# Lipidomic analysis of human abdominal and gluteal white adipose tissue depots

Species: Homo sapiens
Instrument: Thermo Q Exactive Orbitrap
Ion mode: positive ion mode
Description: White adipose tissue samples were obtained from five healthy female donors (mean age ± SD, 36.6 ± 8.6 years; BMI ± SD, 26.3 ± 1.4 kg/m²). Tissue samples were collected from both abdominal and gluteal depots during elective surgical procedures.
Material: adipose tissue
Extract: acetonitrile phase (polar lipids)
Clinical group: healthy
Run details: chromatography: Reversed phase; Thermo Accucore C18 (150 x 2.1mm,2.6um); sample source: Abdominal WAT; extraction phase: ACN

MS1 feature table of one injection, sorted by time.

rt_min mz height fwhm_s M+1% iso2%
7.11 558.858 5.0e4 56 - -
7.11 563.823 4.2e4 21 - -
7.16 673.530 5.7e5 16 38 -
7.16 488.874 2.2e5 258 - -
7.16 371.102 1.7e5 32 - -
7.16 400.416 1.0e5 43 - -
7.16 410.857 9.7e4 256 - -
7.16 445.369 9.3e4 35 - -
7.16 355.071 8.4e4 19 - -
7.16 782.571 8.0e4 32 - -
7.16 490.871 7.4e4 224 - -
7.16 375.845 6.5e4 198 - -
7.16 260.158 6.3e4 110 - -
7.16 294.241 6.0e4 53 - -
7.16 640.836 5.8e4 142 - -
7.16 411.173 5.3e4 94 - -
7.16 326.233 5.2e4 43 - -
7.16 342.869 4.8e4 86 - -
7.16 481.330 4.3e4 21 - -
7.20 651.868 8.5e4 205 - -
7.20 562.819 6.7e4 163 - -
7.20 412.854 6.2e4 110 - -
7.20 439.817 5.8e4 152 - -
7.20 511.821 5.2e4 104 - -
7.20 272.223 4.5e4 35 - -
7.25 427.358 1.2e5 19 - -
7.25 557.415 5.7e4 75 - -
7.25 759.575 5.7e4 24 - -
7.25 442.126 5.6e4 35 - -
7.25 630.806 5.3e4 73 - -
7.25 645.470 5.1e4 21 - -
7.25 532.883 4.9e4 53 - -
7.25 642.533 4.9e4 29 - -
7.29 420.406 2.4e5 40 - -
7.29 403.379 7.9e4 40 - -
7.29 480.842 5.3e4 59 - -
7.29 252.218 4.8e4 19 - -
7.29 760.584 4.6e4 32 - -
7.29 561.866 4.4e4 43 - -
7.38 420.886 2.9e5 266 - -
7.38 776.580 8.3e4 13 - -
7.38 408.920 5.1e4 64 - -
7.38 419.352 5.0e4 11 - -
7.38 411.120 4.9e4 40 - -
7.38 470.350 4.6e4 19 - -
7.42 746.564 4.6e4 11 - -
7.42 527.369 4.3e4 24 - -
7.47 583.379 2.9e5 310 - -
7.47 426.323 1.1e5 22 - -
7.47 775.570 8.5e4 32 - -
7.47 915.671 6.7e4 13 - -
7.47 859.608 5.8e4 13 - -
7.52 851.638 1.1e5 11 - -
7.52 359.353 8.8e4 40 - -
7.52 376.379 8.3e4 43 - -
7.52 473.361 7.9e4 11 - -
7.52 505.352 5.5e4 32 - -
7.52 670.470 4.7e4 13 - -
7.56 369.889 9.9e4 290 - -
7.56 280.236 5.0e4 78 - -
7.56 501.466 4.7e4 16 - -
7.56 561.111 4.0e4 46 - -
7.60 915.706 1.7e5 11 55 -
7.60 641.398 6.4e4 72 - -
7.60 496.510 5.8e4 43 - -
7.60 401.219 4.2e4 24 - -
7.60 442.289 4.1e4 27 - -
7.60 623.454 3.8e4 19 - -
7.65 427.379 5.9e5 13 - -
7.65 472.437 3.6e5 13 - -
7.65 444.406 3.4e5 13 - -
7.65 431.353 3.3e5 11 - -
7.65 485.340 2.0e5 11 - -
7.65 423.328 7.8e4 32 - -
7.65 587.336 6.0e4 16 - -
7.65 385.155 5.8e4 91 - -
7.65 514.377 5.6e4 40 - -
7.65 301.901 5.1e4 110 - -
7.65 252.051 4.3e4 21 - -
7.69 358.855 1.2e5 298 - -
7.69 470.421 1.1e5 54 - -
7.69 556.365 1.0e5 21 - -
7.69 778.540 9.6e4 38 - -
7.69 572.848 9.2e4 251 - -
7.69 311.257 8.0e4 213 - -
7.69 582.381 7.9e4 13 - -
7.69 561.320 7.8e4 21 - -
7.69 709.827 5.3e4 88 - -
7.69 495.835 4.7e4 32 - -
7.69 628.861 4.2e4 30 - -
7.74 661.530 2.2e5 13 41 -
7.74 425.364 1.7e5 51 36 -
7.74 431.919 5.4e4 29 - -
7.74 491.376 5.4e4 40 - -
7.74 647.385 4.0e4 24 - -
7.78 506.422 2.2e5 40 35 -
7.78 307.191 1.0e5 64 - -
7.78 803.601 4.6e4 16 - -
7.78 411.120 4.3e4 19 - -
7.83 414.432 2.4e5 35 27 -
